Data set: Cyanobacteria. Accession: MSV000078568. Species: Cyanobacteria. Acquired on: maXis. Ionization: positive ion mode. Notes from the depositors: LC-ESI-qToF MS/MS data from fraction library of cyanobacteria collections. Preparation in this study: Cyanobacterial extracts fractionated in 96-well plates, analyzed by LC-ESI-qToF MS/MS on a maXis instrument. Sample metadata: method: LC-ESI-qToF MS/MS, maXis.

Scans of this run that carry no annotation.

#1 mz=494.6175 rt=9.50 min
strong (>30%): 192.103 209.064 226.950 270.309 288.921 294.950 303.845 363.783 398.283 454.278 454.781 477.351 492.308 492.561

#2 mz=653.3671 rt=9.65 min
strong (>30%): 222.837 370.201 422.243 502.220 503.240 521.291 537.251 550.292 552.269 566.284 576.258 579.262 620.924 621.941

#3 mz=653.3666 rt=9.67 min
strong (>30%): 422.245 451.212 465.231 479.245 503.237 504.235 521.289 522.305 537.248 549.283 566.291 567.291 568.298 593.277

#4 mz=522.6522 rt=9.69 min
strong (>30%): 270.314
medium (5-30%): 172.958 177.109 184.889 186.893 195.063 229.035 320.870 356.911 379.187 459.737 478.408 518.305 520.578

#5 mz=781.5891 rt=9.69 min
strong (>30%): 226.948 371.168 373.113 469.274 541.296 542.316 583.349 598.361 693.412 694.422 695.429 763.489 764.495 779.510

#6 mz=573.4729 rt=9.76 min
strong (>30%): 133.083 173.094 184.886 192.178 229.072 232.130 233.047 346.773 361.234 371.162 407.201 556.457 569.855 571.468

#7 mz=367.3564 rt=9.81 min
strong (>30%): 184.889 327.204 331.176 352.373 365.137 365.187 365.226
medium (5-30%): 116.067 163.957 187.004 253.732 289.104 345.118

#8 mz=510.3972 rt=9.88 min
strong (>30%): 508.577
medium (5-30%): 135.048 157.085 158.965 256.293 288.928 301.149 342.186 358.768 373.212 404.780 442.880 499.847 507.331

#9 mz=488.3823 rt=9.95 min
strong (>30%): 159.115 166.089 226.956 228.087 265.961 292.725 351.708 373.223 383.164 419.207 477.834 478.329 485.334 485.789

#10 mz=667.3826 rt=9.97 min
strong (>30%): 421.236 422.246 423.246 465.228 466.236 503.246 505.226 521.282 549.283 566.289 567.289 576.265 593.271 649.301

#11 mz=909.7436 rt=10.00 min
strong (>30%): 226.951 522.600 702.856
medium (5-30%): 381.038 434.893 464.246 465.391 467.373 474.837 634.875 878.292 892.421 893.652 906.646

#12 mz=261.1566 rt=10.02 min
strong (>30%): 115.966 173.107 178.907 217.880 233.868 243.876 245.878 249.175 258.101 259.088 259.120

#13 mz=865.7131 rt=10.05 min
strong (>30%): 226.950 299.197 314.228 315.217 356.882 362.851 463.303 480.985 524.819 566.892 567.403 701.335 730.799 805.511

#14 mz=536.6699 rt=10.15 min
strong (>30%): 495.296
medium (5-30%): 158.965 179.126 217.865 265.033 270.321 282.272 334.774 404.679 496.304 499.032 521.567 533.245 534.583

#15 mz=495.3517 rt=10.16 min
strong (>30%): 158.963 226.951 270.312 271.318 288.928 430.913 492.549
medium (5-30%): 242.284 300.675 320.720 329.277 385.178 391.776 493.306

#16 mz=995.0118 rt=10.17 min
strong (>30%): 522.595 523.598
medium (5-30%): 226.948 518.374 524.600
weak (<5%): 174.942 176.041 221.055 367.081 473.316 520.580 525.595 682.462 821.430

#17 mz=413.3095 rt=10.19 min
strong (>30%): 301.136 369.093 371.149 410.469 411.469
medium (5-30%): 109.101 127.115 164.119 185.055 189.012 277.189 354.823 372.162 383.040

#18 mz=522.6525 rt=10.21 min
strong (>30%): 184.887 270.314 271.321 388.845 451.370 452.378 520.588
medium (5-30%): 130.155 232.903 317.906 409.329 419.126 460.308 464.520

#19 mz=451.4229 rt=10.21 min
strong (>30%): 184.882 285.804 318.031 371.188 385.178 413.263 449.417

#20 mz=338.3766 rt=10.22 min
strong (>30%): 93.074 107.083 135.116 142.122 171.177 184.168 212.195 223.211 253.117 268.265 303.304 304.310 321.312 322.309

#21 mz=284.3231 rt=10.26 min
strong (>30%): 151.100 215.048 215.890 218.918 228.878 234.095 243.879 261.146 268.299 282.279

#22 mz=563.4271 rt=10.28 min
strong (>30%): 158.964 226.949 362.925 430.910 561.409
medium (5-30%): 109.101 192.064 215.241 217.181 297.336 436.357 489.725 561.296 561.331

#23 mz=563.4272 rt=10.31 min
strong (>30%): 226.953 294.933 325.145 362.924 430.913 560.377
medium (5-30%): 158.961 205.942 221.923 285.854 303.234 326.158 515.761 561.250

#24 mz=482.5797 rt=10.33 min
strong (>30%): 480.549
medium (5-30%): 125.128 228.265 231.257 240.265 254.282 258.275 271.161 282.821 286.309 311.693 337.113 349.174 443.249

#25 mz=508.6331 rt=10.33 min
strong (>30%): 109.103 158.960 199.094 243.938 257.135 284.325 348.219 371.165 424.136 437.234 463.512 490.515 491.317 506.345

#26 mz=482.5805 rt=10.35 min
strong (>30%): 480.550
medium (5-30%): 148.007 254.285 256.293 310.349 411.227 457.359 464.525
weak (<5%): 208.079 226.249 235.126 240.235 242.288 385.085

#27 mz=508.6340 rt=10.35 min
strong (>30%): 184.890 226.948 284.329 306.899 306.944 425.064 442.835 442.873 476.304 481.102 490.551 491.541 505.302 506.274

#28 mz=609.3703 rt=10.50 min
strong (>30%): 158.960 226.946 449.230 472.912 486.324 520.968 521.245 549.289 550.279 573.348 577.282 583.889 607.380 607.425

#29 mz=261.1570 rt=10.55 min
strong (>30%): 188.983 248.147 259.327

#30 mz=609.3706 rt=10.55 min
strong (>30%): 122.097 158.960 163.110 200.950 214.148 270.976 355.185 380.930 386.258 450.242 532.245 549.290 550.284 581.305

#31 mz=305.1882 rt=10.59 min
strong (>30%): 135.984 160.081 165.131 203.114 235.047 263.119 267.111 274.955 287.115 289.237 291.247 303.079 303.139 303.197

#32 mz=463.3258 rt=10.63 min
strong (>30%): 128.152 143.105 158.960 242.283 257.113 257.142 333.698 362.943 377.198 401.244 460.282 460.958 461.291 461.360

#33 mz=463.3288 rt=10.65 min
strong (>30%): 123.104 123.943 127.035 158.963 166.094 185.988 213.895 226.953 227.214 227.944 394.198 396.835 461.267 461.318

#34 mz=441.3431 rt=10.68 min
strong (>30%): 145.104 158.965 183.219 308.879 336.296 371.163 438.502 438.791 439.242 439.763
medium (5-30%): 290.813 306.891 439.291 439.492

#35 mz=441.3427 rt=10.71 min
strong (>30%): 226.949 438.502 439.506
medium (5-30%): 173.021 195.064 210.919 216.918 268.303 296.358 302.975 365.845 371.159 406.219 438.796

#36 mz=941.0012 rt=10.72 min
strong (>30%): 522.597 523.603
medium (5-30%): 158.962 226.952 265.962 393.904 430.916 495.572 505.783 524.602 547.528 566.882 634.874 800.819

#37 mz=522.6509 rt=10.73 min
strong (>30%): 270.315
medium (5-30%): 184.888 271.314 320.860 464.514 516.655 520.577

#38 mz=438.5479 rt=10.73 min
strong (>30%): 165.017 270.139 305.079 354.279 371.155 372.167 396.242 398.329 399.191 406.216 436.311

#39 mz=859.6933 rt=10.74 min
strong (>30%): 441.296
medium (5-30%): 184.218 226.952 301.174 320.872 370.282 392.898 438.502 442.305 443.309 663.816 771.847 791.482 859.704

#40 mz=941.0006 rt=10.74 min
strong (>30%): 522.598 523.600
medium (5-30%): 158.961 226.951 265.961 320.872 347.160 362.927 430.913 431.924 498.898 524.604 525.597 938.653

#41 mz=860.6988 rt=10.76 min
strong (>30%): 441.297 442.298
medium (5-30%): 158.965 180.140 226.953 287.135 305.245 320.862 362.931 403.272 438.505 439.508 443.305 444.303

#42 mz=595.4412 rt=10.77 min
strong (>30%): 158.962 184.894 202.890 226.951 252.873 259.112 259.138 313.263 388.850 396.978 525.286 547.267 564.350 592.415

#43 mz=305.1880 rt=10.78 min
strong (>30%): 61.926 113.946 200.051 226.960 235.136 303.150

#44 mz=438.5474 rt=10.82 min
strong (>30%): 184.891 214.254 242.287 243.293 252.878 271.311 327.112 327.868 357.139 371.165 397.229 435.181 436.261 436.490

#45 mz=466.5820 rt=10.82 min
strong (>30%): 107.965 179.071 265.961 318.797 335.239 453.344 454.925 463.273 463.776 464.531 464.767
medium (5-30%): 129.981 243.939 430.920

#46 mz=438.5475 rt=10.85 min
strong (>30%): 122.093 149.019 200.944 214.249 267.125 270.319 284.139 323.887 351.161 371.153 373.059 382.190 383.728 397.336

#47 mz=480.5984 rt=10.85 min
strong (>30%): 441.298 442.302
medium (5-30%): 137.061 155.182 254.286 255.279 256.305 311.308 315.145 443.299 464.536 477.322 478.311 478.524

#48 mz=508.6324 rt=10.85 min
strong (>30%): 142.062 170.998 214.120 226.942 281.171 284.337 301.989 308.897 371.834 442.294 444.887 469.795 505.309 506.549

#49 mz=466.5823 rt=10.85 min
strong (>30%): 171.989 202.094 217.276 226.954 254.288 257.130 265.112 265.964 330.175 352.804 463.285 463.785 464.256 464.309

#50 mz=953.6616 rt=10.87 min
strong (>30%): 511.268 537.249 540.275 541.274 552.230 569.235 570.248 583.250 597.275 598.276 612.300 638.261 656.281 937.547

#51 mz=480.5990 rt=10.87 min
strong (>30%): 218.119 254.287 258.274 441.296 442.306
medium (5-30%): 155.110 174.998 226.957 242.288 243.942 344.129 374.028 411.115 465.440

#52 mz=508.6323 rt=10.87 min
strong (>30%): 122.100 156.071 191.002 224.896 226.951 256.305 261.128 270.309 372.156 422.692 441.301 459.243 465.392 506.563

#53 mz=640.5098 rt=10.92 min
strong (>30%): 139.037 173.149 174.169 214.148 226.956 243.939 283.263 334.091 355.252 362.934 505.867 547.257 574.369 636.876

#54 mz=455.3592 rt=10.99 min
strong (>30%): 275.837 313.125 452.483 453.483
medium (5-30%): 137.101 175.016 226.947 229.238 233.080 291.237 308.879 376.291 434.437 453.294

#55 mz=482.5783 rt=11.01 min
strong (>30%): 480.551
medium (5-30%): 254.281 258.278 277.009 364.226 441.298 442.296 464.516 479.412
weak (<5%): 204.100 218.914 241.273 270.319 282.304

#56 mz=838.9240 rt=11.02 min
strong (>30%): 226.952 362.928
medium (5-30%): 156.980 181.050 224.118 257.156 407.211 439.176 525.833 634.887 702.865 704.873 835.607 836.332

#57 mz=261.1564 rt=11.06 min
strong (>30%): 136.954 159.094 165.083 176.185 179.908 188.986 190.967 255.255 259.149 259.174 259.282

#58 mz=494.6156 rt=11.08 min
strong (>30%): 226.951 455.313
medium (5-30%): 138.128 158.966 240.266 261.128 270.253 271.316 362.923 452.476 456.309 463.287 491.297 492.543

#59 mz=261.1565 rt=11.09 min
strong (>30%): 121.970 160.084 184.880 206.095 213.162 243.172 259.016 259.076 259.113 259.153 259.272

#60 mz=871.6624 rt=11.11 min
strong (>30%): 592.265 593.273
medium (5-30%): 226.951 430.912 438.502 442.297 455.309 519.235 533.248 534.256 566.888 594.280 595.283 868.544

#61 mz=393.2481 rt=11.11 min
strong (>30%): 149.029 156.984 158.964 226.952 231.885 255.986 256.961 261.077 322.967 362.188 368.977 391.187

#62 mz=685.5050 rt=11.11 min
strong (>30%): 683.433
medium (5-30%): 209.036 226.950 243.944 265.968 359.032 362.957 414.937 472.966 506.584 598.382 682.368 683.268 683.968

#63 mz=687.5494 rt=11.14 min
strong (>30%): 158.967 227.959 684.428 685.431 685.504
medium (5-30%): 167.998 197.977 226.949 273.101 281.939 420.898 429.099 471.898 685.609

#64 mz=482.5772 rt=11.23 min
strong (>30%): 480.549
medium (5-30%): 158.963 242.284 254.283 268.878 328.146 441.301 442.295 479.382
weak (<5%): 190.153 268.301 344.163 351.203 465.525

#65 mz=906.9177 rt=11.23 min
strong (>30%): 226.950
medium (5-30%): 362.929 430.916 498.918 566.890 634.880 663.299 702.870 770.856 903.429 903.565 903.663 904.436 904.545

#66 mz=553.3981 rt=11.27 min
strong (>30%): 497.279 498.281
medium (5-30%): 255.290 297.173 385.192 441.216 442.217 499.279 550.582 550.629 551.351 551.470 551.632 551.843

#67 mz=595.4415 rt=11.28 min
strong (>30%): 226.950 497.279 498.281
medium (5-30%): 173.084 252.870 340.354 346.786 430.920 441.217 490.552 499.271 515.276 553.342 554.345

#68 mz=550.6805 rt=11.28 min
strong (>30%): 497.278
medium (5-30%): 226.948 307.106 363.171 441.217 442.227 464.520 482.259 498.281 499.292 548.333
weak (<5%): 289.149 476.276 548.431

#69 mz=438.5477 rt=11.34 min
strong (>30%): 112.110 213.167 216.982 231.044 252.932 288.011 315.176 339.347 371.246 371.301 395.247 397.363 418.311 433.880

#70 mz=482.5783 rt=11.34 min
strong (>30%): 480.661
medium (5-30%): 295.682 441.403
weak (<5%): 271.133 283.851 340.268 347.031 359.209 378.694 442.465 446.173 466.513 480.546 480.759

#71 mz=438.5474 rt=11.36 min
strong (>30%): 172.155 269.202 322.929 371.247 372.259 403.355 436.397
medium (5-30%): 227.010 282.323 301.244 351.404 373.262 408.420 421.373

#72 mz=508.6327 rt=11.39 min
strong (>30%): 226.954 227.950 243.119 291.237 312.362 321.802 327.208 327.997 371.157 439.138 469.316 475.797 505.343 506.530

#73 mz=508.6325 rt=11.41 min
strong (>30%): 102.008 186.086 216.928 226.953 334.350 357.139 374.884 438.242 441.304 469.324 484.134 486.480 506.570 507.118

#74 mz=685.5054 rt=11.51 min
strong (>30%): 683.429
medium (5-30%): 124.091 158.963 171.063 244.150 261.105 381.221 428.974 498.912 530.340 649.873 656.419 682.456 683.508

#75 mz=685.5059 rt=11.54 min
strong (>30%): 683.434
medium (5-30%): 98.949 107.965 161.133 226.949 243.181 252.876 379.983 401.950 473.971 558.564 571.449 653.396 671.507

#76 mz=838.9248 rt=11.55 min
strong (>30%): 226.950 362.925 430.921
medium (5-30%): 158.962 185.891 227.960 294.937 498.901 566.884 567.899 634.877 700.285 702.864 791.423

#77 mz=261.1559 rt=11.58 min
strong (>30%): 68.101 178.986 199.208 244.089 259.083 259.115 259.279

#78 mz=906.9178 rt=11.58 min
strong (>30%): 226.951 903.558
medium (5-30%): 158.962 227.952 294.943 362.930 430.914 566.894 634.877 661.319 702.864 770.840 904.568 904.725

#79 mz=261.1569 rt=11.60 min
strong (>30%): 118.037 124.855 125.089 191.074 191.985 201.255 208.852 259.026 259.159 259.222 259.276

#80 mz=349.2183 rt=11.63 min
strong (>30%): 277.058 283.123 329.203 336.676 346.952 347.165 347.256

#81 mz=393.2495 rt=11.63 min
strong (>30%): 135.002 158.970 226.945 243.939 308.837 333.154 350.073 352.793 362.185 375.165 391.196

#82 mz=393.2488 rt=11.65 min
strong (>30%): 158.966 159.966 161.022 253.027 284.807 325.056 376.229 391.184 391.292
medium (5-30%): 226.956

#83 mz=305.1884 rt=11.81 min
strong (>30%): 135.084 176.130 256.224 259.266 261.189 263.061 303.179 303.219 303.313

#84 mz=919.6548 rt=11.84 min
strong (>30%): 227.061 363.102 476.480 477.494 506.513 537.481 567.160 578.570 579.546 640.609 645.588 917.143 918.020 918.112

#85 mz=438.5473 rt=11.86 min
strong (>30%): 227.059 252.998 291.046 307.222 325.946 371.333 372.002 372.341 373.329 396.224 402.106 436.481 436.513 436.689

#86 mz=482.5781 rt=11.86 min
strong (>30%): 480.778
medium (5-30%): 91.021 135.151 138.893 159.043 163.202 198.078 369.377 413.502 430.897 441.507 446.999 464.747 479.561

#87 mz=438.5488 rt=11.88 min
strong (>30%): 170.139 173.102 185.077 210.209 227.057 273.192 301.153 301.350 310.142 315.302 324.337 371.339 436.379 436.492

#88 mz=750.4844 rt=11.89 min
strong (>30%): 709.721 710.722 711.724
medium (5-30%): 183.211 227.058 431.127 482.060 543.412 648.727 683.756 712.720 713.734 748.204 748.859

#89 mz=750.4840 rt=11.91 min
strong (>30%): 709.722 710.733 711.722
medium (5-30%): 217.017 227.059 390.483 423.400 653.614 693.686 712.724 746.897 747.204 748.214 748.966

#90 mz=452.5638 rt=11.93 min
strong (>30%): 111.097 164.999 240.793 307.843 350.354 367.310 384.249 384.382 385.366 385.417 449.412 449.484 450.493 450.725

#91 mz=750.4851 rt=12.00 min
strong (>30%): 709.724 710.726 711.724
medium (5-30%): 693.683 712.724 713.729
weak (<5%): 159.043 227.062 653.628 683.763 694.687 695.680 747.210 748.215
